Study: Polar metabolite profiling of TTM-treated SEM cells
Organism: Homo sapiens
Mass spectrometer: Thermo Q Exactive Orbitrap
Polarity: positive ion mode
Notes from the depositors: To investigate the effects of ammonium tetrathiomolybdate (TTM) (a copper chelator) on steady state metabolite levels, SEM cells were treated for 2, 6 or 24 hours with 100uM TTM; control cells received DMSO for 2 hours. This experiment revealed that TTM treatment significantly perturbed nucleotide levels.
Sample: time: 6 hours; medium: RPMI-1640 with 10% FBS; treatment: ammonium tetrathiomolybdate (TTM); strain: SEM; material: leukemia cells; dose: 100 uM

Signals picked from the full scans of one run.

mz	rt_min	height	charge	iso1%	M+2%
142.062	4.88	1.2e5	-	-	-
198.077	4.90	8.6e5	-	-	-
172.097	4.90	7.6e5	-	-	-
199.108	4.90	6.8e5	-	-	-
240.087	4.90	6.5e5	-	-	-
199.072	4.90	5.5e5	-	-	-
345.088	4.90	4.2e5	-	-	-
207.077	4.90	3.6e5	-	-	-
260.077	4.90	3.2e5	-	-	-
271.093	4.90	3.0e5	-	-	-
273.061	4.90	2.8e5	-	-	-
199.984	4.90	2.1e5	-	-	-
166.050	4.90	2.1e5	-	-	-
142.070	4.90	1.8e5	-	-	-
335.007	4.90	1.6e5	-	-	-
282.098	4.90	1.5e5	-	-	-
185.084	4.91	4.7e5	-	-	-
185.085	4.91	3.9e5	-	-	-
226.132	4.91	2.9e5	-	-	-
315.119	4.91	2.4e5	-	-	-
249.088	4.91	1.8e5	-	-	-
169.069	4.91	1.1e5	-	-	-
173.082	4.93	4.2e5	-	-	-
237.088	4.93	2.7e5	-	-	-
313.104	4.93	2.6e5	-	-	-
147.056	4.93	1.4e5	-	-	-
263.070	4.93	1.4e5	-	-	-
181.050	4.93	1.3e5	-	-	-
173.084	4.95	9.7e5	-	-	-
173.105	4.95	2.5e5	-	-	-
266.067	4.95	2.4e5	-	-	-
208.065	4.95	2.3e5	-	-	-
399.982	4.95	2.2e5	-	-	-
350.109	4.95	1.8e5	-	-	-
343.114	4.95	1.8e5	-	-	-
271.082	4.95	1.7e5	-	-	-
257.066	4.95	1.5e5	-	-	-
200.104	4.95	1.3e5	-	-	-
376.125	4.95	1.2e5	-	-	-
124.076	4.95	1.1e5	-	-	-
